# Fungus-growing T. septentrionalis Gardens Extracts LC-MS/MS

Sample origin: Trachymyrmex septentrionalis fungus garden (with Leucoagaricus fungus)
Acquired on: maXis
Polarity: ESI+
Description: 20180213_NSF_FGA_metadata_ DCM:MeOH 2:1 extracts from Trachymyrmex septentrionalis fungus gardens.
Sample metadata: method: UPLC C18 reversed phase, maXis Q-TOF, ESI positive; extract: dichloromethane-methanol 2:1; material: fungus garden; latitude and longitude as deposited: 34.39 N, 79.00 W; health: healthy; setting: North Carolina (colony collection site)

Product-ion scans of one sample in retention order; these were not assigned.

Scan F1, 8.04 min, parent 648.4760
351.299[100%]
369.310[80%]
115.083[40%]
387.323[31%]
117.090[30%]
237.219[29%]
333.283[26%]
159.074[22%]
175.128[21%]
397.349[20%]
233.175[17%]
352.295[13%]
633.565[12%]
370.305[11%]

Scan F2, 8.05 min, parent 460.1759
237.126[100%]
356.110[21%]
209.125[16%]
294.195[13%]
238.126[13%]
263.118[10%]
241.134[10%]
220.089[9%]
414.210[9%]
166.077[8%]
221.088[8%]
248.119[8%]
357.119[8%]
222.105[7%]

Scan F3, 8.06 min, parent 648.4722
351.299[100%]
115.084[80%]
369.312[79%]
387.320[35%]
352.285[34%]
117.088[25%]
108.084[20%]
397.341[18%]
333.290[14%]
175.127[13%]
237.219[13%]
233.177[12%]
99.080[12%]
370.315[11%]

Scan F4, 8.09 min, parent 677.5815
115.084[100%]
377.309[32%]
352.286[28%]
161.132[23%]
351.304[21%]
98.060[18%]
360.309[18%]
397.339[18%]
333.289[14%]
275.159[14%]
389.341[13%]
138.065[13%]
216.139[13%]
675.242[13%]

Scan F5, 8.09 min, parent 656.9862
447.291[100%]
563.381[67%]
117.089[62%]
389.249[56%]
505.338[53%]
175.132[45%]
233.175[39%]
331.208[36%]
255.152[27%]
564.386[25%]
115.080[24%]
311.146[24%]
503.318[23%]
561.389[21%]

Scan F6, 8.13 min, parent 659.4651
175.131[100%]
233.173[77%]
389.254[72%]
117.088[50%]
619.403[49%]
447.295[48%]
343.205[47%]
621.419[45%]
657.410[42%]
390.248[42%]
313.201[37%]
331.205[37%]
505.332[36%]
149.137[28%]

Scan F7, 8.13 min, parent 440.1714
167.988[100%]
155.082[75%]
239.179[65%]
255.174[31%]
227.139[21%]
171.083[21%]
407.167[19%]
169.107[19%]
240.183[18%]
157.093[13%]
406.166[13%]
132.091[13%]
158.071[11%]
183.102[11%]

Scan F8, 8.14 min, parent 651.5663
115.085[100%]
351.297[63%]
369.309[36%]
352.284[34%]
651.570[30%]
333.289[18%]
237.222[15%]
397.344[15%]
370.311[14%]
116.067[12%]
116.088[9%]
334.294[8%]
114.052[7%]
133.097[7%]

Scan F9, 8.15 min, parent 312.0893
167.991[100%]
166.983[39%]
199.962[39%]
165.976[27%]
168.994[16%]
310.307[15%]
312.088[15%]
169.989[6%]
200.965[6%]
201.958[5%]

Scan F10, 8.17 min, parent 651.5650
115.084[100%]
351.302[72%]
369.311[43%]
651.566[29%]
352.283[28%]
333.289[18%]
237.217[16%]
116.067[15%]
387.317[15%]
370.302[12%]
397.344[11%]
133.092[9%]
97.074[6%]
116.087[6%]

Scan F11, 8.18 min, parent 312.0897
310.308[100%]
167.992[84%]
165.976[43%]
199.963[42%]
168.993[29%]
166.983[27%]
200.957[10%]
123.112[9%]
97.125[8%]
199.992[8%]
225.162[7%]
147.913[7%]
226.992[6%]
254.243[6%]

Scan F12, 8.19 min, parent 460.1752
237.125[100%]
189.125[55%]
404.107[22%]
460.173[19%]
238.131[13%]
405.115[6%]
167.993[6%]
157.078[5%]
129.072[5%]
207.081[5%]
195.079[5%]
117.065[5%]
326.056[4%]

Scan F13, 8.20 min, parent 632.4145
632.414[100%]
572.395[41%]
293.173[29%]
244.122[15%]
629.885[14%]
212.095[14%]
308.156[14%]
630.405[13%]
291.155[13%]
460.262[13%]
266.132[12%]
574.405[12%]
520.293[12%]
290.131[11%]

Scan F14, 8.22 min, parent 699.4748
699.478[100%]
137.059[8%]
312.295[5%]
549.341[5%]
679.471[5%]
311.295[5%]
379.329[5%]
233.177[4%]
546.374[4%]
115.081[4%]
418.798[4%]
283.260[4%]
379.742[4%]
503.329[4%]

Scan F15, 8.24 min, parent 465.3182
465.317[100%]
463.303[27%]
115.057[17%]
309.251[15%]
424.259[15%]
414.162[15%]
152.005[14%]
354.181[14%]
390.123[13%]
204.051[13%]
291.111[13%]
393.137[13%]
229.189[12%]
311.197[12%]

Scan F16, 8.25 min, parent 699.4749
699.477[100%]
621.435[4%]
563.366[3%]
505.351[3%]
447.282[2%]
331.726[2%]
356.179[2%]
311.292[2%]
697.370[2%]
117.090[2%]
655.473[2%]
304.199[2%]
389.255[2%]
207.131[2%]

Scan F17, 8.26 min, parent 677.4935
674.458[100%]
117.089[90%]
675.462[84%]
115.075[62%]
175.131[56%]
157.121[56%]
395.320[53%]
377.309[50%]
675.403[46%]
233.176[33%]
99.075[24%]
675.548[23%]
425.312[21%]
369.314[20%]

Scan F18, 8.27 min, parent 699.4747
699.479[100%]
115.074[4%]
563.381[4%]
389.253[4%]
331.212[4%]
447.292[3%]
175.135[3%]
505.320[3%]
95.086[3%]
505.123[2%]
603.409[2%]
157.095[2%]
134.097[2%]
303.224[2%]

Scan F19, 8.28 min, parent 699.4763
699.482[100%]
233.173[4%]
389.258[4%]
697.340[3%]
696.609[3%]
505.330[3%]
175.131[3%]
133.081[3%]
302.194[3%]
311.300[3%]
121.100[2%]
447.297[2%]
506.344[2%]
219.112[2%]

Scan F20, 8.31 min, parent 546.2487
231.172[100%]
546.248[28%]
175.110[14%]
232.175[11%]
293.172[5%]
490.183[5%]
251.044[5%]
191.141[4%]

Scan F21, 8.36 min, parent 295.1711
135.078[100%]
165.033[71%]
133.060[54%]
105.068[53%]
106.073[51%]
103.052[37%]
179.053[31%]
103.103[23%]
161.101[17%]
212.100[17%]
134.071[16%]
172.082[15%]
133.043[14%]
152.035[13%]

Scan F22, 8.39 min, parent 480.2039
199.963[100%]
277.196[64%]
155.065[52%]
295.207[46%]
313.222[37%]
95.084[36%]
367.207[35%]
121.098[27%]
135.113[27%]
261.219[27%]
153.081[23%]
201.964[23%]
197.089[23%]
209.140[22%]

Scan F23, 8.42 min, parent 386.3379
386.334[100%]
247.238[15%]
121.084[14%]
159.114[11%]
168.135[10%]
271.243[10%]
119.085[9%]
225.037[9%]
153.977[9%]
304.268[9%]
133.104[8%]
245.225[8%]
139.126[8%]
308.287[7%]

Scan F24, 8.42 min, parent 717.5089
575.500[100%]
577.515[52%]
576.505[35%]
578.520[23%]
389.249[11%]
447.293[10%]
117.089[10%]
563.374[8%]
157.122[7%]
233.174[6%]
175.131[6%]
339.282[5%]
679.462[5%]
265.249[5%]

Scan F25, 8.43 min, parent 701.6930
364.355[100%]
365.360[32%]
338.340[15%]
339.342[6%]

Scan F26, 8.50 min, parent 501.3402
251.046[100%]
501.345[78%]
191.142[69%]
371.205[38%]
377.182[26%]
499.337[25%]
351.234[20%]
175.107[19%]
372.205[18%]
445.279[17%]
135.077[15%]
428.268[15%]
233.135[15%]
309.219[14%]

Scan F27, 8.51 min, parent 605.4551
187.148[100%]
559.464[64%]
477.374[52%]
227.177[41%]
513.438[36%]
541.442[29%]
173.129[28%]
560.454[26%]
603.438[26%]
174.135[26%]
193.122[22%]
175.146[20%]
149.130[20%]
309.254[18%]

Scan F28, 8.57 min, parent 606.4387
295.203[100%]
276.160[89%]
336.179[48%]
217.121[43%]
606.431[39%]
258.147[38%]
434.288[37%]
322.164[33%]
559.444[30%]
189.127[28%]
235.134[24%]
364.176[17%]
277.157[15%]
356.108[15%]

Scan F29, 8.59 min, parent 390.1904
167.993[100%]
390.191[42%]
149.022[34%]
166.987[10%]
168.994[9%]
150.025[6%]
109.101[5%]
97.065[4%]

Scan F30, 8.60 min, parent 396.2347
396.232[100%]
340.170[89%]
352.365[24%]
341.173[22%]
217.178[16%]
133.084[16%]
341.961[16%]
342.173[15%]
273.149[15%]
217.198[14%]
212.070[14%]
152.022[14%]
394.165[14%]
228.047[13%]

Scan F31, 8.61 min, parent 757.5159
757.520[100%]
619.512[9%]
117.088[4%]
168.098[3%]
233.175[3%]
753.464[3%]
617.550[3%]
447.282[3%]
186.126[3%]
286.141[3%]
755.521[3%]
498.338[3%]
503.319[3%]
505.337[3%]

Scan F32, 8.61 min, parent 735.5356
233.173[100%]
157.122[48%]
175.131[37%]
117.091[35%]
115.076[34%]
591.538[30%]
594.505[28%]
735.527[27%]
291.218[25%]
176.136[23%]
564.504[20%]
135.111[20%]
695.469[19%]
121.099[18%]

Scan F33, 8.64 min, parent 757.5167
757.515[100%]
619.535[10%]
575.505[9%]
195.000[8%]
447.290[5%]
313.189[4%]
175.141[3%]
186.124[3%]
389.249[3%]
617.549[3%]
679.462[3%]
620.533[3%]
233.184[3%]
157.099[3%]

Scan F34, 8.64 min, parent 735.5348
117.090[100%]
175.130[34%]
233.170[31%]
563.493[30%]
291.212[27%]
164.008[26%]
115.075[26%]
362.160[25%]
591.539[23%]
309.238[22%]
234.170[18%]
305.038[18%]
101.094[17%]
355.283[17%]

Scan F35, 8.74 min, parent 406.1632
167.993[100%]
155.086[57%]
239.179[52%]
183.121[20%]
168.085[11%]
239.211[8%]
166.990[7%]
140.066[7%]
161.145[7%]
155.056[7%]
149.022[7%]
173.037[7%]
376.245[7%]
184.120[6%]

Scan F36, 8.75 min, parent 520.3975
250.142[100%]
520.394[34%]
278.135[26%]
251.146[24%]
191.104[22%]
408.273[12%]
296.146[12%]
232.133[11%]
190.123[9%]
209.118[8%]
297.152[7%]
149.096[7%]
163.110[6%]
133.100[4%]

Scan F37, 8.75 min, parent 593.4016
591.384[100%]
593.396[85%]
213.074[36%]
211.061[31%]
479.255[20%]
481.277[19%]
195.059[19%]
149.058[18%]
309.116[17%]
533.387[16%]
307.108[12%]
480.236[12%]
305.176[10%]
590.581[10%]

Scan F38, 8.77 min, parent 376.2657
294.187[100%]
376.264[76%]
148.075[54%]
149.082[22%]
295.192[19%]
150.089[15%]
296.182[5%]

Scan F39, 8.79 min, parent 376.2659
294.186[100%]
376.264[74%]
148.073[25%]
149.081[21%]
295.190[18%]
150.088[10%]
296.182[4%]

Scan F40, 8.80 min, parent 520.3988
250.143[100%]
296.148[31%]
520.400[24%]
278.137[21%]
191.104[20%]
149.093[17%]
251.146[15%]
232.133[14%]
209.115[11%]
190.120[11%]
408.279[9%]
233.135[7%]
409.277[7%]
208.131[5%]

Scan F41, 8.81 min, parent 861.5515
415.176[100%]
527.304[74%]
471.244[63%]
416.185[36%]
731.413[34%]
675.354[27%]
528.306[24%]
563.221[21%]
163.110[20%]
619.294[20%]
472.227[18%]
564.232[18%]
581.245[15%]
677.359[15%]

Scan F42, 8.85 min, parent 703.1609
536.177[100%]
563.510[46%]
472.232[26%]
191.142[24%]
371.144[22%]
285.013[21%]
366.376[19%]
537.177[18%]
313.277[17%]
538.183[16%]
161.091[15%]
700.554[13%]
239.233[12%]
346.030[12%]

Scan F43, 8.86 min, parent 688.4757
688.477[100%]
686.462[11%]
516.323[11%]
549.485[10%]
628.451[9%]
629.457[9%]
244.130[8%]
308.143[7%]
576.344[6%]
577.354[5%]
239.235[5%]
173.101[5%]
306.134[5%]
295.204[4%]

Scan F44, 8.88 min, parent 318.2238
318.225[100%]
263.139[12%]
149.041[10%]
134.101[9%]
136.019[9%]
196.112[9%]
164.053[7%]
149.024[7%]
133.065[6%]
263.172[6%]
226.068[4%]

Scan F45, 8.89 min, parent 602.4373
602.433[100%]
490.309[24%]
600.422[21%]
491.318[15%]
488.300[13%]
378.182[11%]
489.300[9%]
303.247[6%]
376.171[5%]
490.390[4%]
259.128[4%]
111.118[4%]
493.343[4%]
370.227[4%]

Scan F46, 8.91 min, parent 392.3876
392.385[100%]
167.994[65%]
95.083[22%]
311.313[21%]
121.100[18%]
268.296[18%]
167.145[17%]
238.105[16%]
139.110[16%]
184.097[16%]
279.156[15%]
308.281[14%]
125.095[14%]
128.101[14%]

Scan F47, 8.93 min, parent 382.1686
199.964[100%]
340.355[16%]
166.983[15%]
165.976[11%]
201.958[9%]
200.966[6%]

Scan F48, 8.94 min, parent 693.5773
115.083[100%]
378.301[58%]
377.317[51%]
690.464[48%]
395.326[40%]
693.579[24%]
379.305[23%]
133.091[21%]
396.317[20%]
159.079[17%]
107.090[15%]
691.481[15%]
632.445[11%]
232.128[11%]

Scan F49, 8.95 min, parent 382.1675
199.964[100%]
165.974[20%]
166.984[16%]
201.959[11%]
200.965[8%]
340.356[5%]

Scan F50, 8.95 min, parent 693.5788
395.327[100%]
115.084[77%]
378.309[39%]
377.314[39%]
549.493[35%]
116.064[33%]
159.075[31%]
550.484[26%]
690.969[24%]
263.238[24%]
525.315[23%]
379.308[21%]
520.332[17%]
183.117[17%]

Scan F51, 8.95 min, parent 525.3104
360.140[100%]
244.164[94%]
441.802[87%]
355.158[70%]
263.079[63%]
281.241[57%]
165.163[56%]
185.131[53%]
372.234[52%]
111.033[51%]
175.011[48%]
439.857[46%]
295.118[44%]
171.107[42%]

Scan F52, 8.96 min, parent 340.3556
340.354[100%]
256.262[31%]
338.333[10%]
257.264[7%]
114.093[5%]
109.105[5%]
102.080[5%]
301.110[5%]
292.331[5%]
231.180[4%]
253.143[4%]
97.928[4%]
149.115[4%]
194.086[4%]

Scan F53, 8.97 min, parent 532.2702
532.272[100%]
476.206[62%]
316.074[61%]
197.093[48%]
239.137[42%]
105.070[37%]
240.143[30%]
159.111[25%]
361.792[25%]
167.073[24%]
358.124[21%]
113.128[20%]
309.112[20%]
168.004[19%]

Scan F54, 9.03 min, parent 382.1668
199.964[100%]
298.311[60%]
165.979[16%]
166.987[14%]
380.392[13%]
200.964[12%]
299.318[11%]
201.962[9%]
300.321[8%]
135.014[6%]
287.223[6%]
145.103[6%]
195.110[5%]
226.162[5%]

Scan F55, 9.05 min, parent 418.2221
167.991[100%]
418.224[48%]
400.223[14%]
168.999[14%]
95.085[12%]
166.008[6%]
168.018[6%]
121.103[5%]
324.841[5%]
403.330[5%]
169.988[5%]
319.185[4%]
166.984[4%]

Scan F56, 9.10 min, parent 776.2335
355.067[100%]
299.058[36%]
356.070[30%]
357.066[27%]
371.096[26%]
341.017[26%]
359.032[22%]
223.060[21%]
281.049[21%]
429.086[20%]
285.010[19%]
297.080[15%]
266.996[13%]
225.037[11%]

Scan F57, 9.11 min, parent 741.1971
299.060[100%]
281.048[70%]
359.031[67%]
341.015[61%]
239.092[49%]
415.031[46%]
344.972[45%]
147.063[35%]
167.056[31%]
225.045[31%]
149.043[29%]
221.085[29%]
429.079[23%]
240.096[22%]

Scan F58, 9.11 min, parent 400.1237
166.983[100%]
398.338[31%]
231.936[20%]
167.989[11%]
205.145[7%]
229.161[7%]
282.213[7%]
201.968[6%]
299.223[6%]
314.945[5%]
230.192[5%]
243.173[5%]
120.962[5%]
359.114[5%]

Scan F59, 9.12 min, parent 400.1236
166.984[100%]
231.936[26%]
398.341[23%]
167.988[14%]
232.938[10%]
109.097[6%]
168.983[5%]
257.173[5%]
286.230[5%]
168.913[5%]
122.108[5%]
166.960[4%]
284.185[4%]
202.119[4%]

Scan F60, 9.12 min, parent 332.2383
332.239[100%]
149.029[14%]
200.864[8%]
293.171[7%]
163.042[6%]
250.169[6%]
275.111[5%]
177.118[5%]
277.189[5%]
137.016[5%]
150.028[5%]
217.094[4%]
263.078[4%]
179.139[4%]

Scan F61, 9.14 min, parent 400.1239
166.983[100%]
167.989[67%]
231.938[65%]
201.953[39%]
232.932[32%]
398.335[21%]
202.119[16%]
203.135[16%]
109.063[15%]
310.925[15%]
112.044[12%]
353.971[12%]
321.331[11%]
162.097[11%]

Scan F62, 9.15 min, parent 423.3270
423.331[100%]
237.129[30%]
181.064[27%]
293.194[21%]
335.235[18%]
167.051[11%]
223.116[10%]
238.138[9%]
405.329[9%]
224.113[8%]
261.217[7%]
421.339[6%]
189.105[6%]
147.079[5%]

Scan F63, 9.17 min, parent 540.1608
291.098[100%]
373.179[71%]
292.098[21%]
374.179[21%]
341.208[19%]
293.122[16%]
257.109[12%]
239.167[11%]
364.796[11%]
282.282[11%]
167.989[11%]
429.096[11%]
99.025[10%]
151.026[9%]

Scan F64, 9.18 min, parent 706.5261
706.530[100%]
482.271[24%]
594.395[23%]
563.502[22%]
564.505[17%]
595.404[14%]
436.269[14%]
352.137[10%]
306.132[10%]
483.264[8%]
177.085[7%]
703.562[6%]
163.121[6%]
392.285[6%]

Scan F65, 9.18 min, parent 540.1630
291.098[100%]
282.283[35%]
373.166[24%]
292.102[15%]
283.279[14%]
258.123[12%]
95.088[12%]
187.147[12%]
282.251[11%]
374.182[11%]
124.084[10%]
281.297[10%]
354.245[10%]
151.030[10%]

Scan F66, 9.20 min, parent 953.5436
563.225[100%]
619.285[64%]
675.360[44%]
731.416[41%]
564.228[28%]
163.111[25%]
732.420[19%]
620.301[14%]
415.175[14%]
676.358[13%]
205.122[13%]
621.286[13%]
416.179[12%]
711.284[11%]

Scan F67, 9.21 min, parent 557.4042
501.335[100%]
191.140[73%]
502.338[42%]
351.236[33%]
247.202[31%]
353.246[24%]
557.409[23%]
427.275[22%]
187.148[19%]
365.305[18%]
192.146[16%]
257.224[15%]
540.400[15%]
248.207[15%]

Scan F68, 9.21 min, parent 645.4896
177.086[100%]
193.115[24%]
378.229[19%]
337.228[18%]
309.203[13%]
178.092[10%]
265.169[7%]
286.150[7%]
226.126[6%]
332.242[6%]
397.294[5%]
237.147[4%]
131.081[4%]
190.118[4%]

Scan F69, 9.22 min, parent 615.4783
177.087[100%]
193.120[41%]
337.232[31%]
309.206[13%]
195.064[11%]
194.122[10%]
191.102[5%]
151.072[5%]
310.201[5%]
223.057[5%]
169.046[5%]
469.354[5%]
178.084[5%]
338.230[5%]

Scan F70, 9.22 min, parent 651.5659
115.082[100%]
378.233[91%]
369.308[85%]
351.301[73%]
286.146[60%]
651.568[51%]
190.124[50%]
648.497[41%]
333.286[39%]
237.216[31%]
379.225[30%]
370.308[29%]
287.148[27%]
649.482[27%]

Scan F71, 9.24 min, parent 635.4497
635.450[100%]
633.438[24%]
523.336[15%]
523.290[8%]
521.300[7%]
522.298[7%]
469.204[7%]
303.226[6%]
109.100[6%]
465.361[6%]
237.147[6%]
409.189[6%]
341.203[5%]
586.401[5%]

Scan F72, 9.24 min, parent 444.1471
221.097[100%]
222.099[31%]
167.991[21%]
149.019[15%]
188.115[13%]
277.155[11%]
166.983[11%]
179.051[8%]
215.172[7%]
203.142[7%]
181.062[7%]
223.090[7%]
220.087[6%]
208.084[6%]

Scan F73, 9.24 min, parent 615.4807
177.089[100%]
193.116[41%]
223.060[40%]
195.064[35%]
151.075[31%]
309.199[28%]
337.233[27%]
241.072[24%]
179.070[23%]
169.048[21%]
141.055[19%]
613.437[18%]
177.052[18%]
213.082[15%]

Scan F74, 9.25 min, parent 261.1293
261.129[100%]
132.072[11%]
186.048[11%]
160.098[10%]
202.121[7%]
202.091[7%]
251.033[5%]

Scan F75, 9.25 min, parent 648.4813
378.225[100%]
303.231[88%]
286.144[80%]
304.154[66%]
406.223[61%]
257.227[59%]
190.124[50%]
360.216[43%]
490.341[39%]
648.484[37%]
351.300[33%]
241.195[29%]
416.289[21%]
434.293[20%]

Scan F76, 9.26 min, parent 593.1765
426.188[100%]
427.196[41%]
370.122[22%]
356.107[17%]
357.109[11%]
310.300[9%]
315.074[8%]
428.189[7%]
265.058[7%]
246.068[6%]
423.139[6%]
314.068[5%]
591.420[4%]
259.203[4%]

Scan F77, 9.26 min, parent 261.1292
261.129[100%]
178.085[7%]
203.054[4%]

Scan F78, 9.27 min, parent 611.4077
611.409[100%]
309.177[14%]
221.045[9%]
169.048[6%]
149.055[5%]
241.068[5%]
179.030[4%]
239.055[4%]
195.064[3%]
223.056[3%]
179.070[2%]
251.141[2%]
149.132[2%]
223.033[2%]

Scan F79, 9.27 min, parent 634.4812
303.228[100%]
257.224[84%]
634.482[73%]
521.309[53%]
522.308[36%]
409.189[29%]
241.191[23%]
523.331[22%]
95.124[19%]
247.180[19%]
304.233[18%]
157.097[18%]
465.362[18%]
171.114[16%]

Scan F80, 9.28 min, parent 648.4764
303.229[100%]
286.145[89%]
304.152[78%]
190.122[74%]
434.288[66%]
257.229[53%]
135.114[52%]
115.086[44%]
285.220[42%]
369.311[42%]
352.286[41%]
305.154[39%]
241.191[37%]
133.097[33%]

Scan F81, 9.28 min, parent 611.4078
611.403[100%]
309.182[11%]
169.051[11%]
239.049[10%]
177.052[7%]
221.053[6%]
195.064[6%]
223.062[5%]
239.180[5%]
213.077[5%]
149.041[5%]
265.193[5%]
609.460[5%]
355.069[4%]

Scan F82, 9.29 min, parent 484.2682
484.267[100%]
191.138[90%]
316.076[56%]
429.212[28%]
428.201[27%]
260.015[16%]
318.082[11%]
149.101[9%]
316.120[8%]
155.067[8%]
205.145[8%]
216.098[7%]
189.132[7%]
193.150[7%]

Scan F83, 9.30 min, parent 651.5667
369.310[100%]
115.083[95%]
351.300[94%]
286.142[83%]
304.153[81%]
333.288[57%]
322.164[44%]
434.290[42%]
193.119[40%]
352.313[39%]
237.220[37%]
287.150[35%]
378.225[34%]
264.125[28%]

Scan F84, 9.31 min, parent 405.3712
153.089[100%]
405.367[85%]
97.028[25%]
149.096[13%]
195.132[13%]
223.168[13%]
209.155[12%]
107.083[12%]
153.155[12%]
109.098[12%]
122.103[11%]
125.089[11%]
126.065[11%]
152.149[11%]

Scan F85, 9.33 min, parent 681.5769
115.085[100%]
369.306[98%]
351.295[81%]
681.571[73%]
352.289[37%]
378.310[24%]
305.289[24%]
333.285[23%]
406.096[22%]
522.371[22%]
679.462[22%]
370.312[20%]
155.081[20%]
377.292[18%]

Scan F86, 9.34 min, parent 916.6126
916.614[100%]
459.235[18%]
360.175[17%]
415.211[14%]
269.162[14%]
652.409[13%]
190.906[11%]
914.593[11%]
503.211[11%]
437.264[11%]
579.022[11%]
404.195[10%]
871.632[10%]
874.601[10%]

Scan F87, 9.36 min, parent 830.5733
830.571[100%]
828.566[12%]
334.165[11%]
771.565[9%]
770.537[8%]
306.168[7%]
316.155[6%]
288.160[5%]
277.101[5%]
710.531[4%]
352.168[4%]
307.177[4%]
599.411[4%]
718.445[4%]

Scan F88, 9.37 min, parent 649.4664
649.464[100%]
647.452[19%]
537.336[17%]
369.310[15%]
351.292[12%]
139.075[10%]
115.083[10%]
213.076[9%]
286.140[9%]
425.213[6%]
406.230[6%]
538.353[6%]
226.130[5%]
114.057[5%]

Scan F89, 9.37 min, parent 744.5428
744.542[100%]
195.006[43%]
632.418[31%]
603.522[22%]
741.492[20%]
604.545[18%]
633.418[18%]
244.127[18%]
346.120[17%]
145.050[17%]
742.521[16%]
631.409[15%]
264.097[15%]
316.181[14%]

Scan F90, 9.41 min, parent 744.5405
744.544[100%]
308.149[23%]
742.529[20%]
684.511[18%]
234.149[10%]
632.443[10%]
683.514[10%]
633.418[9%]
604.521[9%]
603.544[8%]
666.538[8%]
460.283[8%]
121.104[8%]
572.382[8%]

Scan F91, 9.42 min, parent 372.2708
372.269[100%]
162.037[14%]
149.026[6%]
148.020[5%]
150.037[3%]
163.039[3%]
246.130[3%]
176.049[3%]
218.098[2%]
330.222[2%]
260.145[2%]
190.067[2%]
232.113[2%]
136.020[1%]
